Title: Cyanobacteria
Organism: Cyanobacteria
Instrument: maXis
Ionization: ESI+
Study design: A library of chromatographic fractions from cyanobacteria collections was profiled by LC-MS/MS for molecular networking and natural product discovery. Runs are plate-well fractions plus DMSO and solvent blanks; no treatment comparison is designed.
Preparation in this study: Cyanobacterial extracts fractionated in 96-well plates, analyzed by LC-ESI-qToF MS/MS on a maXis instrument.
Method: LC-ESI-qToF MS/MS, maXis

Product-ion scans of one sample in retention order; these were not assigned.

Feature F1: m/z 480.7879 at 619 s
<peaks>
x=478.7269 y=25
x=464.1507 y=22
x=445.3966 y=24
x=443.2785 y=24
x=440.0295 y=32
x=430.1599 y=25
x=420.3330 y=24
x=414.2665 y=49
x=413.3619 y=30
x=413.2619 y=100
x=409.2097 y=25
x=372.1566 y=24
x=346.7088 y=25
x=299.7868 y=27
x=282.2698 y=25
x=263.2233 y=24
x=256.2911 y=24
x=241.1912 y=24
x=233.0293 y=24
x=226.9431 y=26
x=207.2040 y=36
x=185.1380 y=22
</peaks>

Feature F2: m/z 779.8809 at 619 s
<peaks>
x=777.5653 y=99
x=765.5157 y=24
x=654.3866 y=26
x=611.3681 y=30
x=555.3127 y=56
x=541.2931 y=92
x=479.3279 y=28
x=474.3973 y=31
x=469.2734 y=32
x=413.2632 y=39
x=395.2325 y=25
x=393.2973 y=100
x=386.1793 y=25
x=385.1858 y=32
x=374.1191 y=26
x=373.1118 y=63
x=333.2067 y=27
x=315.1064 y=38
x=301.0889 y=73
x=285.2477 y=26
x=209.1936 y=25
x=181.0427 y=27
</peaks>

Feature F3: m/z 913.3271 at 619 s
<peaks>
x=913.3283 y=18
x=911.5143 y=9
x=910.5134 y=11
x=910.3147 y=11
x=909.5283 y=10
x=897.3165 y=10
x=609.2461 y=13
x=606.1796 y=10
x=575.3322 y=9
x=567.9014 y=10
x=556.2357 y=10
x=524.6074 y=11
x=523.6019 y=45
x=522.5938 y=100
x=477.4305 y=10
x=415.1560 y=9
x=413.2526 y=14
x=264.1635 y=9
x=226.9480 y=13
x=193.1002 y=10
x=165.8812 y=9
x=164.9154 y=9
</peaks>

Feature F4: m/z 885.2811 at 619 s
<peaks>
x=883.3652 y=17
x=883.1600 y=11
x=882.4978 y=14
x=882.4421 y=15
x=882.3181 y=15
x=881.6011 y=13
x=578.2711 y=11
x=565.0883 y=11
x=559.3702 y=12
x=543.2663 y=12
x=496.3039 y=17
x=495.5656 y=41
x=495.2947 y=21
x=494.5626 y=100
x=452.3799 y=22
x=449.3232 y=11
x=414.0783 y=10
x=404.1498 y=10
x=259.0818 y=10
x=226.9586 y=9
x=158.9612 y=10
x=99.0716 y=11
</peaks>

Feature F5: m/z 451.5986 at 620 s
<peaks>
x=449.3571 y=28
x=449.2649 y=19
x=443.5352 y=14
x=434.4305 y=12
x=422.2209 y=14
x=419.7672 y=11
x=419.2415 y=12
x=418.0161 y=11
x=414.2687 y=27
x=413.4156 y=12
x=413.2647 y=100
x=397.2484 y=12
x=395.0939 y=13
x=384.2022 y=11
x=337.7212 y=12
x=324.8219 y=13
x=313.8918 y=13
x=245.9492 y=13
x=232.1226 y=15
x=158.9944 y=11
x=158.0824 y=15
x=129.0549 y=12
</peaks>

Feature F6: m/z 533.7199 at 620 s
<peaks>
x=531.3580 y=74
x=530.2405 y=68
x=516.4575 y=75
x=510.6633 y=86
x=495.3007 y=88
x=469.9571 y=80
x=469.0215 y=66
x=467.3898 y=85
x=466.1044 y=68
x=463.3463 y=97
x=461.8870 y=65
x=430.9166 y=66
x=411.2983 y=71
x=409.7865 y=63
x=318.7858 y=66
x=307.2923 y=68
x=284.3000 y=60
x=268.0918 y=66
x=252.9033 y=66
x=156.0923 y=100
x=133.1075 y=97
x=118.1214 y=72
</peaks>

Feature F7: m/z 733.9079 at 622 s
<peaks>
x=731.7194 y=61
x=731.1167 y=71
x=730.5105 y=100
x=729.8959 y=60
x=628.8995 y=60
x=615.7014 y=64
x=494.5648 y=84
x=447.4191 y=60
x=442.3994 y=72
x=430.9108 y=77
x=430.3644 y=68
x=412.3948 y=62
x=412.2950 y=65
x=410.1927 y=59
x=369.1880 y=62
x=272.2416 y=61
x=272.0610 y=72
x=271.1039 y=59
x=263.1202 y=65
x=235.1697 y=60
x=195.0907 y=62
x=141.0443 y=61
</peaks>

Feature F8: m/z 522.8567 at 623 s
<peaks>
x=520.5747 y=23
x=520.4656 y=23
x=520.3975 y=37
x=519.3314 y=25
x=505.3900 y=38
x=503.3768 y=23
x=492.2957 y=24
x=391.1004 y=21
x=385.1851 y=29
x=320.8570 y=21
x=284.3293 y=26
x=270.3176 y=100
x=254.2904 y=25
x=252.8676 y=24
x=210.1183 y=24
x=202.8959 y=21
x=189.0406 y=26
x=184.8863 y=43
x=175.1482 y=29
x=156.1093 y=32
x=113.1319 y=31
x=94.0664 y=26
</peaks>

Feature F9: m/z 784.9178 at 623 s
<peaks>
x=783.3432 y=27
x=783.3031 y=30
x=783.2573 y=24
x=782.4860 y=73
x=781.4954 y=100
x=780.5007 y=43
x=766.5123 y=27
x=654.3853 y=28
x=653.3871 y=35
x=623.5114 y=25
x=611.3798 y=23
x=598.2252 y=24
x=569.3220 y=24
x=541.2973 y=25
x=470.2752 y=50
x=469.2757 y=23
x=460.3773 y=22
x=385.1804 y=33
x=335.2087 y=35
x=301.0907 y=27
x=266.1171 y=22
x=174.9534 y=22
</peaks>

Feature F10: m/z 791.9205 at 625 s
<peaks>
x=790.2414 y=30
x=789.5054 y=44
x=789.4313 y=38
x=789.3766 y=39
x=789.1229 y=42
x=788.5029 y=100
x=788.4515 y=42
x=788.4100 y=32
x=729.0135 y=32
x=724.4488 y=32
x=537.3021 y=38
x=526.1277 y=35
x=521.3352 y=40
x=467.4141 y=32
x=446.4131 y=35
x=446.3837 y=32
x=425.1889 y=32
x=344.2713 y=30
x=325.1903 y=35
x=313.2683 y=61
x=185.0837 y=32
x=109.1070 y=30
</peaks>

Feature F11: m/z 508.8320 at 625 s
<peaks>
x=507.2677 y=37
x=506.2723 y=100
x=474.3310 y=26
x=470.2878 y=25
x=465.5103 y=24
x=395.2311 y=24
x=371.1680 y=25
x=327.8257 y=28
x=326.0997 y=24
x=318.7851 y=23
x=297.3418 y=23
x=290.7906 y=25
x=256.3028 y=29
x=228.9557 y=27
x=191.0594 y=26
x=168.0949 y=27
x=167.0981 y=34
x=162.9928 y=25
x=161.0932 y=24
x=129.0251 y=24
x=119.0983 y=25
x=105.0673 y=26
</peaks>

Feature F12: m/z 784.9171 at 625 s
<peaks>
x=783.3494 y=13
x=782.4949 y=13
x=782.4552 y=12
x=781.4933 y=29
x=765.5164 y=13
x=708.4361 y=14
x=694.3959 y=12
x=655.3923 y=13
x=654.3847 y=38
x=653.3814 y=100
x=600.2659 y=11
x=541.3153 y=11
x=475.3846 y=12
x=469.2790 y=51
x=425.1688 y=14
x=373.1077 y=13
x=285.2415 y=12
x=226.9500 y=20
x=185.0458 y=17
x=158.9621 y=14
x=147.1163 y=16
x=142.9351 y=14
</peaks>

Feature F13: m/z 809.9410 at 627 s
<peaks>
x=808.3799 y=33
x=807.5277 y=100
x=806.4736 y=45
x=791.5317 y=35
x=735.4626 y=25
x=681.3922 y=25
x=669.4210 y=24
x=639.4047 y=34
x=597.3701 y=24
x=583.3439 y=26
x=567.3062 y=28
x=539.3983 y=35
x=523.3211 y=29
x=497.3032 y=44
x=496.2910 y=26
x=495.3045 y=32
x=415.1545 y=36
x=385.1881 y=24
x=363.2392 y=26
x=315.1044 y=24
x=301.0827 y=24
x=185.0418 y=31
</peaks>

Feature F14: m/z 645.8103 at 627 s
<peaks>
x=643.3928 y=92
x=642.5049 y=70
x=634.1498 y=66
x=632.1371 y=63
x=610.5253 y=62
x=609.5405 y=76
x=571.1309 y=70
x=561.7214 y=67
x=474.7521 y=71
x=447.3181 y=62
x=425.3414 y=64
x=386.2367 y=66
x=374.8813 y=75
x=349.2739 y=57
x=342.3215 y=95
x=316.1868 y=66
x=306.8985 y=59
x=302.2332 y=71
x=277.1851 y=68
x=226.9487 y=100
x=198.0170 y=74
x=124.9402 y=57
</peaks>

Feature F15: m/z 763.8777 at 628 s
<peaks>
x=761.4933 y=35
x=761.4204 y=43
x=760.4442 y=59
x=684.3611 y=30
x=573.3346 y=30
x=539.3177 y=53
x=523.6035 y=48
x=497.3204 y=83
x=494.5614 y=40
x=469.2810 y=100
x=446.0973 y=31
x=443.4088 y=34
x=442.3997 y=37
x=439.4146 y=41
x=438.4099 y=73
x=430.9158 y=34
x=382.3478 y=30
x=358.0786 y=32
x=313.2741 y=30
x=264.2608 y=32
x=226.9493 y=40
x=216.0729 y=31
</peaks>

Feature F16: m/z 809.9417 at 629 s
<peaks>
x=808.4026 y=44
x=807.5201 y=100
x=807.3276 y=39
x=737.2271 y=34
x=721.4521 y=47
x=681.4365 y=46
x=680.4037 y=70
x=679.4047 y=94
x=637.4313 y=32
x=637.3948 y=31
x=583.3356 y=36
x=541.2946 y=43
x=539.3885 y=34
x=497.3068 y=85
x=496.2908 y=31
x=495.2840 y=35
x=483.2285 y=32
x=373.1147 y=31
x=301.0857 y=37
x=226.9473 y=69
x=201.0328 y=39
x=195.1770 y=34
</peaks>

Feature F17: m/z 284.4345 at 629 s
<peaks>
x=279.9016 y=80
x=261.9081 y=100
x=211.2021 y=67
x=187.1144 y=100
</peaks>

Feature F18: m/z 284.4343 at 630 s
<peaks>
x=282.2812 y=100
x=282.1901 y=75
x=267.2940 y=65
x=266.2841 y=47
x=265.2258 y=88
x=263.8924 y=93
x=263.1302 y=85
x=250.2143 y=68
x=247.1362 y=72
x=245.8710 y=68
x=231.8345 y=75
x=229.8574 y=90
x=216.9119 y=62
x=212.1890 y=88
x=207.0984 y=77
x=165.0446 y=62
x=146.9285 y=88
x=141.0741 y=63
x=130.8922 y=60
x=109.1010 y=68
x=97.9795 y=70
</peaks>

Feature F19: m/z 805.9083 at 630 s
<peaks>
x=804.3771 y=60
x=804.2862 y=46
x=803.2089 y=33
x=791.5264 y=35
x=721.4569 y=60
x=719.4411 y=30
x=680.4006 y=60
x=679.4019 y=100
x=667.5186 y=31
x=541.3055 y=33
x=497.2997 y=53
x=495.2920 y=48
x=469.2780 y=49
x=457.2054 y=32
x=415.1648 y=32
x=410.3503 y=33
x=373.1096 y=52
x=333.1981 y=57
x=223.2119 y=50
x=195.1857 y=54
x=195.0548 y=36
x=158.9624 y=34
</peaks>

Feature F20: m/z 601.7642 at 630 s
<peaks>
x=599.3881 y=82
x=599.2904 y=42
x=539.4089 y=76
x=535.3464 y=89
x=519.1920 y=42
x=483.3799 y=47
x=428.4580 y=42
x=397.3433 y=51
x=395.0382 y=39
x=387.2740 y=44
x=355.1594 y=39
x=301.2219 y=43
x=278.1867 y=45
x=263.8504 y=44
x=256.2747 y=45
x=241.0402 y=44
x=226.9488 y=100
x=190.0272 y=44
x=178.1661 y=39
x=159.9692 y=49
x=139.0279 y=43
x=119.9165 y=42
</peaks>

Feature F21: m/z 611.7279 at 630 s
<peaks>
x=609.5002 y=49
x=608.9473 y=40
x=594.5912 y=39
x=591.0649 y=57
x=579.1672 y=45
x=576.8788 y=50
x=571.3644 y=44
x=570.4421 y=39
x=568.4052 y=44
x=541.4647 y=40
x=541.4030 y=48
x=540.3936 y=100
x=482.1208 y=39
x=396.1859 y=43
x=340.1569 y=46
x=312.2662 y=39
x=271.0973 y=43
x=253.8754 y=39
x=226.9488 y=39
x=200.9483 y=46
x=194.0446 y=46
x=75.9333 y=52
</peaks>

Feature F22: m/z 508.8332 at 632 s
<peaks>
x=507.3100 y=52
x=507.2350 y=45
x=506.6515 y=36
x=506.5747 y=55
x=506.2733 y=39
x=506.2319 y=100
x=492.3649 y=42
x=442.2958 y=38
x=407.3412 y=36
x=371.1615 y=45
x=324.0641 y=64
x=256.3004 y=34
x=252.8793 y=38
x=231.7741 y=34
x=231.0900 y=36
x=226.9552 y=52
x=199.0968 y=36
x=190.1234 y=36
x=177.1055 y=35
x=142.9366 y=59
x=141.0293 y=39
x=91.0536 y=35
</peaks>

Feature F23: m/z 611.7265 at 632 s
<peaks>
x=609.4841 y=72
x=609.0799 y=66
x=608.4848 y=100
x=604.3993 y=71
x=603.7293 y=59
x=595.1747 y=61
x=590.6688 y=53
x=545.9052 y=55
x=491.3486 y=53
x=460.2379 y=64
x=423.3624 y=56
x=412.2230 y=67
x=406.0772 y=53
x=357.1348 y=66
x=339.2661 y=65
x=334.0818 y=53
x=331.1569 y=52
x=330.2234 y=59
x=308.1999 y=55
x=236.2118 y=55
x=231.1959 y=54
x=202.9589 y=65
</peaks>

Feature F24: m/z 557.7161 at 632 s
<peaks>
x=556.1782 y=59
x=555.8754 y=58
x=555.3832 y=75
x=555.3062 y=100
x=554.6287 y=53
x=554.3794 y=56
x=524.2166 y=88
x=493.1188 y=51
x=420.8851 y=74
x=360.0814 y=53
x=354.8849 y=56
x=322.3308 y=51
x=302.2314 y=53
x=284.0787 y=53
x=261.1234 y=57
x=240.1578 y=51
x=224.0544 y=57
x=218.9992 y=56
x=190.1316 y=61
x=174.0813 y=70
x=173.0511 y=79
x=142.9367 y=56
</peaks>

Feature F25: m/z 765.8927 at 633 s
<peaks>
x=763.4988 y=100
x=763.1481 y=52
x=762.4552 y=57
x=762.2870 y=56
x=666.3812 y=78
x=663.3710 y=58
x=588.4121 y=71
x=587.4657 y=66
x=537.3168 y=50
x=522.5840 y=50
x=477.2531 y=45
x=470.2904 y=45
x=469.2774 y=79
x=456.3824 y=65
x=438.4117 y=56
x=430.9145 y=63
x=401.2756 y=44
x=319.2218 y=52
x=311.0636 y=44
x=226.9548 y=71
x=199.1416 y=69
x=158.9591 y=78
</peaks>

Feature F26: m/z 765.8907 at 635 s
<peaks>
x=764.2266 y=48
x=763.5084 y=58
x=763.4996 y=42
x=763.4217 y=69
x=666.3739 y=58
x=636.3633 y=39
x=634.8804 y=41
x=588.4725 y=51
x=539.1699 y=41
x=525.1977 y=42
x=497.3170 y=53
x=470.2761 y=43
x=443.4044 y=68
x=442.4056 y=100
x=438.4019 y=51
x=394.3459 y=41
x=377.0940 y=48
x=362.9280 y=43
x=226.9508 y=65
x=158.9597 y=48
x=155.1116 y=41
x=119.0833 y=38
</peaks>

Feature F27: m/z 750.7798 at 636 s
<peaks>
x=748.4461 y=6
x=747.4244 y=3
x=746.8583 y=4
x=714.3761 y=4
x=713.3909 y=4
x=712.3808 y=27
x=711.5089 y=4
x=711.3800 y=48
x=710.3875 y=45
x=709.3799 y=100
x=695.3469 y=3
x=694.3661 y=3
x=693.3549 y=8
x=655.3221 y=3
x=653.3168 y=5
x=426.3993 y=3
x=424.3900 y=3
x=331.1274 y=3
x=226.9515 y=3
x=187.1471 y=3
x=142.9401 y=3
x=109.1051 y=3
</peaks>

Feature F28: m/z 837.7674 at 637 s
<peaks>
x=835.6057 y=37
x=835.5610 y=25
x=835.5244 y=25
x=835.4853 y=28
x=835.3397 y=82
x=834.6749 y=27
x=834.5348 y=27
x=834.3207 y=44
x=833.3159 y=39
x=767.5222 y=34
x=634.8618 y=27
x=613.4947 y=33
x=566.9446 y=32
x=566.8893 y=52
x=539.4022 y=42
x=531.2848 y=66
x=529.2878 y=36
x=430.9181 y=26
x=226.9505 y=100
x=224.2191 y=55
x=223.2145 y=72
x=164.9882 y=25
</peaks>

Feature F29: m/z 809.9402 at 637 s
<peaks>
x=807.5235 y=11
x=807.3959 y=22
x=792.5287 y=17
x=791.5349 y=42
x=723.4611 y=19
x=722.4529 y=35
x=721.4518 y=100
x=679.4188 y=23
x=625.3889 y=19
x=570.3318 y=15
x=569.3261 y=24
x=553.2921 y=15
x=540.4014 y=13
x=539.3915 y=30
x=498.3031 y=14
x=497.3075 y=62
x=443.1837 y=13
x=429.1703 y=12
x=377.2702 y=11
x=373.1140 y=16
x=313.2702 y=12
x=301.0893 y=22
</peaks>

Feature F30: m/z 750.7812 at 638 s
<peaks>
x=748.4440 y=3
x=747.8550 y=2
x=746.8391 y=2
x=713.3873 y=5
x=713.1772 y=2
x=712.3845 y=23
x=711.3806 y=62
x=710.3835 y=43
x=709.4868 y=5
x=709.3810 y=100
x=695.3511 y=4
x=694.3567 y=4
x=693.3511 y=7
x=653.3217 y=3
x=590.4849 y=3
x=589.4805 y=3
x=494.5679 y=3
x=460.1203 y=3
x=442.4002 y=3
x=426.3989 y=3
x=362.1421 y=2
x=313.2672 y=5
</peaks>

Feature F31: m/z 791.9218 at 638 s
<peaks>
x=789.5098 y=74
x=789.4229 y=40
x=789.3333 y=27
x=788.4709 y=30
x=788.4337 y=30
x=568.1235 y=32
x=560.3509 y=31
x=539.3875 y=38
x=539.3132 y=35
x=535.2815 y=35
x=498.2910 y=30
x=498.1376 y=28
x=497.3099 y=100
x=469.2869 y=36
x=421.3505 y=30
x=359.1720 y=27
x=358.3037 y=32
x=277.1381 y=27
x=220.9439 y=30
x=209.2085 y=30
x=203.0496 y=38
x=105.0738 y=28
</peaks>

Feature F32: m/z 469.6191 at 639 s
<peaks>
x=467.5388 y=60
x=467.3703 y=7
x=467.2900 y=4
x=466.5332 y=100
x=444.7256 y=4
x=441.2162 y=4
x=438.0497 y=5
x=417.1658 y=5
x=413.2556 y=6
x=411.7616 y=4
x=399.2293 y=4
x=347.2541 y=4
x=342.8152 y=4
x=265.9683 y=4
x=254.7193 y=5
x=242.2835 y=8
x=225.1156 y=4
x=185.0110 y=4
x=165.0854 y=4
x=159.9616 y=4
x=145.0987 y=4
x=95.0494 y=5
</peaks>

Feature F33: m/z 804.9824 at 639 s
<peaks>
x=802.4452 y=13
x=791.5294 y=53
x=722.4490 y=31
x=721.4476 y=100
x=680.4500 y=15
x=679.4286 y=13
x=639.3832 y=12
x=625.3856 y=21
x=611.3754 y=11
x=583.3427 y=23
x=570.3259 y=17
x=569.3280 y=62
x=555.3160 y=13
x=498.3180 y=21
x=497.3057 y=88
x=443.1953 y=14
x=373.1101 y=28
x=371.1646 y=26
x=329.1203 y=12
x=315.1064 y=16
x=313.2725 y=13
x=301.0869 y=28
</peaks>

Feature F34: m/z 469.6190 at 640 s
<peaks>
x=467.5369 y=72
x=467.3804 y=6
x=467.2861 y=3
x=466.8102 y=3
x=466.5331 y=100
x=454.3992 y=3
x=431.6887 y=3
x=410.3782 y=3
x=363.2101 y=3
x=356.9763 y=3
x=352.7408 y=3
x=337.3186 y=3
x=303.1898 y=3
x=280.0914 y=3
x=265.9596 y=4
x=264.9308 y=3
x=264.7462 y=4
x=263.0945 y=3
x=242.2842 y=4
x=192.0620 y=5
x=162.1331 y=3
x=152.9706 y=3
</peaks>

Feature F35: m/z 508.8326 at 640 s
<peaks>
x=507.3309 y=72
x=507.2888 y=88
x=507.2450 y=76
x=506.5644 y=84
x=506.3372 y=60
x=506.2717 y=88
x=493.5246 y=100
x=492.4775 y=66
x=456.1059 y=87
x=446.2164 y=85
x=442.0425 y=57
x=441.4418 y=69
x=334.8090 y=61
x=320.2403 y=61
x=250.2676 y=78
x=242.2804 y=66
x=230.0352 y=66
x=227.1442 y=66
x=226.9508 y=61
x=163.1303 y=82
x=142.9877 y=63
x=109.0968 y=61
</peaks>

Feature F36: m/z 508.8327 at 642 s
<peaks>
x=507.3228 y=71
x=507.2574 y=39
x=506.2558 y=100
x=505.3373 y=29
x=502.9229 y=29
x=501.8436 y=25
x=491.6572 y=23
x=462.2333 y=25
x=444.8603 y=25
x=442.8649 y=32
x=439.1460 y=23
x=324.0836 y=46
x=284.3402 y=26
x=254.1388 y=25
x=200.2005 y=71
x=196.0465 y=33
x=194.0493 y=26
x=158.9642 y=25
x=143.0830 y=22
x=142.9394 y=61
x=109.1052 y=22
x=106.0776 y=28
</peaks>

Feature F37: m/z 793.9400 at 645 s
<peaks>
x=792.2797 y=5
x=791.5251 y=20
x=791.4033 y=7
x=790.5016 y=8
x=711.3810 y=6
x=538.3040 y=12
x=537.3028 y=49
x=500.3099 y=5
x=499.3157 y=7
x=498.3080 y=30
x=497.3071 y=100
x=492.4203 y=5
x=319.2217 y=8
x=314.2758 y=6
x=313.2728 y=8
x=301.2113 y=5
x=257.2474 y=7
x=239.2394 y=7
x=226.9510 y=5
x=203.0474 y=5
x=145.0481 y=5
</peaks>

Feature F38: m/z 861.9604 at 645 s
<peaks>
x=860.4092 y=8
x=860.3278 y=10
x=859.5375 y=13
x=859.3294 y=16
x=858.6830 y=7
x=858.4070 y=7
x=858.3022 y=7
x=815.5130 y=20
x=795.5516 y=16
x=794.5468 y=56
x=793.5433 y=100
x=771.4542 y=7
x=560.2957 y=9
x=557.2968 y=11
x=555.2958 y=11
x=538.3217 y=9
x=522.5996 y=31
x=497.3067 y=23
x=475.3217 y=8
x=250.2310 y=8
x=249.2286 y=15
x=223.2124 y=19
</peaks>

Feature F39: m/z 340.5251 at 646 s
<peaks>
x=338.3433 y=100
x=323.9576 y=59
x=321.3129 y=60
x=301.0662 y=59
x=287.9074 y=62
x=276.8175 y=73
x=205.0417 y=60
x=201.8630 y=59
x=185.8915 y=63
x=135.0032 y=79
</peaks>

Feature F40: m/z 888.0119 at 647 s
<peaks>
x=886.4092 y=56
x=886.3329 y=68
x=885.3341 y=100
x=884.3843 y=44
x=884.3427 y=51
x=883.5051 y=45
x=713.9166 y=46
x=570.3036 y=46
x=547.3276 y=59
x=522.6019 y=44
x=515.3146 y=46
x=466.5300 y=69
x=430.9034 y=41
x=366.1662 y=45
x=275.2474 y=70
x=273.2479 y=43
x=261.1422 y=41
x=247.2130 y=52
x=226.9501 y=73
x=209.1247 y=42
x=143.0423 y=53
x=117.0704 y=52
</peaks>

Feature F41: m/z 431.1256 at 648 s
<peaks>
x=429.3794 y=7
x=429.3013 y=3
x=429.2604 y=10
x=429.1582 y=4
x=428.7161 y=5
x=428.3051 y=5
x=428.1366 y=5
x=377.2488 y=4
x=362.9276 y=6
x=320.8626 y=15
x=294.9336 y=7
x=264.0992 y=5
x=228.9532 y=6
x=227.9527 y=8
x=226.9501 y=100
x=209.1910 y=4
x=208.0615 y=5
x=181.0994 y=4
x=178.1235 y=4
x=158.9639 y=26
x=141.0528 y=4
</peaks>

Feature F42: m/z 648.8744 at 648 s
<peaks>
x=647.2867 y=75
x=646.3608 y=67
x=645.4832 y=100
x=628.5306 y=68
x=613.7234 y=84
x=600.3207 y=61
x=579.2626 y=75
x=409.3752 y=64
x=379.9174 y=61
x=362.9317 y=80
x=347.3496 y=89
x=344.3273 y=75
x=292.1126 y=59
x=252.8839 y=70
x=236.9523 y=68
x=232.9055 y=84
x=226.9465 y=74
x=226.9074 y=80
x=201.1513 y=63
x=164.9192 y=78
x=158.9645 y=59
x=141.0433 y=63
</peaks>

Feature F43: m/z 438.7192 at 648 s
<peaks>
x=437.0919 y=30
x=436.4869 y=34
x=436.2316 y=38
x=420.2356 y=40
x=372.1622 y=70
x=371.1590 y=66
x=370.9565 y=48
x=334.6816 y=43
x=257.1800 y=36
x=242.9933 y=48
x=214.2532 y=38
x=206.0516 y=54
x=204.1538 y=63
x=200.1959 y=100
x=171.1297 y=39
x=146.1768 y=36
x=135.0009 y=40
x=105.0675 y=54
</peaks>

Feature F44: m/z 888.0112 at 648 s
<peaks>
x=886.3905 y=49
x=886.3282 y=38
x=886.2568 y=40
x=885.5632 y=41
x=885.3254 y=100
x=885.2800 y=55
x=884.3422 y=56
x=852.2303 y=36
x=820.5528 y=41
x=818.0646 y=36
x=719.4673 y=39
x=711.3884 y=37
x=594.4847 y=40
x=579.2928 y=38
x=494.5638 y=66
x=408.3558 y=38
x=395.1487 y=36
x=301.2079 y=37
x=249.2309 y=43
x=248.2101 y=35
x=237.2339 y=36
x=165.1314 y=35
</peaks>

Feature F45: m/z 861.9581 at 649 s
<peaks>
x=860.3333 y=55
x=859.7012 y=23
x=859.5445 y=43
x=859.3312 y=100
x=859.2151 y=16
x=858.6030 y=11
x=858.4825 y=14
x=858.4088 y=15
x=858.3136 y=22
x=816.5270 y=18
x=815.5215 y=30
x=795.5507 y=22
x=794.5444 y=57
x=793.5449 y=98
x=792.5308 y=17
x=791.5246 y=26
x=720.4797 y=12
x=719.4648 y=35
x=592.8089 y=12
x=522.5958 y=24
x=441.2979 y=15
x=226.9492 y=22
</peaks>

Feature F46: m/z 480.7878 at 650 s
<peaks>
x=478.3579 y=41
x=443.3144 y=41
x=442.2962 y=55
x=441.2993 y=100
x=439.1334 y=44
x=413.2521 y=63
x=411.1306 y=35
x=398.9593 y=34
x=369.1961 y=35
x=365.8017 y=39
x=343.2356 y=39
x=340.3185 y=35
x=319.0667 y=40
x=310.1309 y=42
x=285.0149 y=47
x=256.2949 y=61
x=205.0191 y=35
x=197.2228 y=40
x=195.1104 y=35
x=190.0108 y=42
x=188.1039 y=50
x=162.1079 y=40
</peaks>

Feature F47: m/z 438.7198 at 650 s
<peaks>
x=436.4918 y=30
x=436.3600 y=37
x=436.1946 y=30
x=424.4150 y=27
x=421.3380 y=32
x=392.2375 y=36
x=378.2237 y=36
x=372.1765 y=27
x=371.1624 y=100
x=363.3318 y=30
x=314.8371 y=33
x=300.9009 y=36
x=242.2742 y=71
x=216.9251 y=33
x=216.1931 y=31
x=197.9948 y=46
x=190.9995 y=29
x=145.0916 y=50
</peaks>

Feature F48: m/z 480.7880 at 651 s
<peaks>
x=478.3180 y=40
x=477.4183 y=35
x=477.3860 y=40
x=475.7590 y=42
x=442.3021 y=69
x=441.2950 y=100
x=436.7766 y=35
x=413.2667 y=44
x=407.2325 y=52
x=394.1964 y=40
x=387.3642 y=38
x=368.7794 y=45
x=342.1968 y=45
x=320.8819 y=38
x=286.9901 y=42
x=267.2387 y=39
x=264.1447 y=48
x=249.1830 y=35
x=240.2069 y=40
x=237.1146 y=37
x=136.0689 y=40
x=114.0971 y=43
</peaks>

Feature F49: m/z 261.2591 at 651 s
<peaks>
x=259.2814 y=100
x=248.1257 y=46
x=221.1094 y=46
x=193.1172 y=47
x=188.9773 y=46
x=164.1053 y=57
</peaks>

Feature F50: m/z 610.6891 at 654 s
<peaks>
x=608.3835 y=70
x=607.4909 y=100
x=574.2365 y=59
x=572.2880 y=58
x=510.2992 y=70
x=456.8251 y=70
x=447.4621 y=65
x=420.1465 y=58
x=411.1612 y=61
x=408.7722 y=71
x=400.3279 y=68
x=356.0527 y=58
x=350.8120 y=84
x=346.3504 y=62
x=338.3871 y=64
x=326.1214 y=70
x=302.0377 y=58
x=226.9647 y=62
x=222.1909 y=61
x=200.9457 y=72
x=195.0856 y=86
x=177.0684 y=67
</peaks>

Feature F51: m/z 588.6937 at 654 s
<peaks>
x=585.4384 y=28
x=555.8290 y=19
x=548.3846 y=26
x=547.4358 y=37
x=547.3984 y=22
x=546.3881 y=100
x=546.2832 y=20
x=536.9788 y=22
x=457.8335 y=19
x=447.3442 y=21
x=335.2539 y=30
x=320.8594 y=19
x=317.2072 y=19
x=265.9460 y=20
x=238.0717 y=23
x=226.1231 y=24
x=200.2017 y=22
x=195.0828 y=22
x=184.8862 y=22
x=182.8955 y=20
x=175.9872 y=20
x=131.0859 y=19
</peaks>

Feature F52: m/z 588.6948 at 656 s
<peaks>
x=563.5194 y=25
x=562.7260 y=28
x=551.7941 y=25
x=548.5817 y=35
x=546.5795 y=100
x=546.5195 y=43
x=527.6660 y=25
x=457.0360 y=26
x=456.9957 y=43
x=442.4757 y=26
x=393.4065 y=29
x=388.9989 y=26
x=374.3989 y=26
x=337.2800 y=27
x=321.2654 y=31
x=320.9829 y=25
x=284.2318 y=29
x=267.2934 y=28
x=258.3152 y=25
x=243.1873 y=25
x=233.2634 y=39
x=137.1775 y=30
</peaks>

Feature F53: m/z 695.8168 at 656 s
<peaks>
x=695.8228 y=34
x=693.8300 y=39
x=693.7366 y=30
x=693.5347 y=24
x=692.8228 y=30
x=692.6823 y=36
x=692.6310 y=26
x=662.6282 y=26
x=557.5139 y=28
x=546.3660 y=23
x=496.4727 y=29
x=495.4693 y=83
x=442.4057 y=38
x=441.3987 y=100
x=438.6511 y=22
x=302.2437 y=20
x=257.3012 y=34
x=244.1814 y=21
x=184.1296 y=19
x=183.2342 y=28
x=163.1572 y=21
x=142.9869 y=30
</peaks>

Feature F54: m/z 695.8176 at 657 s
<peaks>
x=693.8168 y=5
x=693.7252 y=7
x=693.5401 y=9
x=692.8339 y=14
x=692.7110 y=8
x=692.6772 y=8
x=630.6915 y=7
x=558.5290 y=6
x=557.5237 y=7
x=556.5067 y=6
x=496.4680 y=16
x=495.4659 y=46
x=442.3995 y=17
x=441.3999 y=100
x=440.3854 y=6
x=419.4130 y=9
x=413.3583 y=6
x=311.3617 y=6
x=257.3010 y=21
x=243.1693 y=8
x=183.2356 y=14
x=145.0977 y=6
</peaks>

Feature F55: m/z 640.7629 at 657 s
<peaks>
x=639.1978 y=79
x=638.6981 y=95
x=638.6082 y=80
x=638.5452 y=50
x=637.6588 y=53
x=618.2866 y=49
x=606.3594 y=51
x=575.3397 y=51
x=574.5237 y=67
x=526.5423 y=52
x=517.2722 y=50
x=491.4194 y=49
x=335.1091 y=51
x=301.8116 y=49
x=301.3158 y=59
x=299.0865 y=52
x=272.1964 y=54
x=228.1042 y=100
x=195.0706 y=51
x=164.9780 y=58
x=163.1674 y=62
x=105.1086 y=63
</peaks>

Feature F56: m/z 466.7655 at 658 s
<peaks>
x=466.7628 y=60
x=464.9539 y=51
x=464.4608 y=41
x=464.3190 y=100
x=463.9374 y=41
x=447.3832 y=54
x=436.3478 y=45
x=432.0600 y=51
x=399.3340 y=36
x=390.2710 y=43
x=383.1446 y=38
x=277.2729 y=37
x=270.1252 y=41
x=266.0522 y=39
x=258.9940 y=45
x=202.2227 y=37
x=162.1750 y=53
x=141.0670 y=51
x=115.1109 y=39
x=97.1294 y=42
</peaks>

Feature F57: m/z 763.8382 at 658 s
<peaks>
x=761.7033 y=9
x=760.7014 y=7
x=760.5900 y=5
x=717.7213 y=6
x=698.7325 y=6
x=697.7220 y=17
x=696.7225 y=33
x=695.7131 y=100
x=676.7829 y=5
x=630.6846 y=6
x=557.5044 y=6
x=523.7823 y=7
x=522.7823 y=7
x=521.7719 y=5
x=495.4635 y=6
x=443.4088 y=5
x=441.3969 y=20
x=259.1669 y=5
x=227.0338 y=6
x=148.1720 y=5
x=123.1599 y=5
x=120.1244 y=5
</peaks>

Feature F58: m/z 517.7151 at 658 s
<peaks>
x=517.7108 y=41
x=515.6155 y=51
x=515.5293 y=100
x=514.7238 y=36
x=478.3393 y=37
x=453.3211 y=40
x=440.8031 y=44
x=410.3252 y=40
x=385.3018 y=36
x=379.4179 y=36
x=358.3593 y=36
x=345.3873 y=35
x=340.2875 y=36
x=246.2072 y=55
x=243.0168 y=37
x=228.2273 y=33
x=217.0013 y=43
x=204.1574 y=39
x=197.2167 y=44
x=184.9543 y=35
x=176.2020 y=34
x=139.0885 y=41
</peaks>

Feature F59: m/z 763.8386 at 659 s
<peaks>
x=761.5712 y=5
x=761.4687 y=6
x=717.4509 y=7
x=697.4816 y=11
x=696.5692 y=6
x=696.4728 y=41
x=695.4698 y=100
x=693.2839 y=8
x=522.5985 y=11
x=495.2868 y=10
x=460.4097 y=5
x=442.2533 y=6
x=441.4144 y=6
x=441.2461 y=21
x=440.4258 y=6
x=409.0248 y=4
x=311.2598 y=5
x=293.2426 y=5
x=274.2512 y=5
x=257.2086 y=9
x=223.2140 y=7
x=103.0358 y=5
</peaks>

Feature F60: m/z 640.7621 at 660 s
<peaks>
x=640.7599 y=60
x=638.9609 y=100
x=638.4995 y=73
x=638.4026 y=84
x=638.3123 y=82
x=638.2377 y=86
x=637.9656 y=88
x=612.4314 y=54
x=606.6984 y=55
x=604.2015 y=54
x=583.1902 y=65
x=573.6577 y=55
x=519.4883 y=67
x=374.4052 y=64
x=336.9380 y=55
x=286.0833 y=63
x=283.2619 y=90
x=195.1404 y=62
x=181.1526 y=55
x=148.1123 y=62
x=115.1129 y=66
x=101.0999 y=57
</peaks>

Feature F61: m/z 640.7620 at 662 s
<peaks>
x=638.4800 y=83
x=638.4220 y=73
x=638.3231 y=89
x=631.1663 y=69
x=623.3922 y=65
x=606.3754 y=71
x=598.4443 y=73
x=598.3146 y=67
x=573.5080 y=100
x=572.5059 y=80
x=570.4518 y=94
x=543.5212 y=68
x=505.9649 y=76
x=317.2240 y=71
x=283.2720 y=83
x=272.1986 y=72
x=267.1666 y=67
x=243.1725 y=81
x=159.9664 y=81
x=123.1273 y=67
x=113.1086 y=68
x=98.0030 y=65
</peaks>

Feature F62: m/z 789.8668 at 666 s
<peaks>
x=787.5303 y=2
x=786.4609 y=2
x=745.4772 y=3
x=744.4763 y=3
x=743.4662 y=4
x=723.4902 y=10
x=722.4887 y=41
x=721.4866 y=100
x=720.5627 y=2
x=711.3956 y=2
x=666.3822 y=2
x=521.3044 y=6
x=498.3230 y=2
x=467.4443 y=3
x=466.4517 y=3
x=464.4225 y=2
x=443.2455 y=3
x=442.2463 y=5
x=441.2466 y=11
x=223.2179 y=2
x=183.1739 y=2
x=145.0579 y=2
</peaks>

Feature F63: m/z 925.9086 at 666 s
<peaks>
x=924.3983 y=15
x=924.3494 y=10
x=924.3012 y=11
x=923.3829 y=17
x=923.3358 y=21
x=923.0189 y=12
x=921.9974 y=18
x=880.4509 y=12
x=879.4511 y=36
x=790.4998 y=9
x=743.4717 y=11
x=738.7333 y=8
x=723.4984 y=18
x=722.4908 y=50
x=721.4878 y=100
x=628.3259 y=8
x=521.3150 y=12
x=508.5783 y=11
x=481.2368 y=10
x=299.0753 y=15
x=261.1294 y=9
x=166.0531 y=8
</peaks>
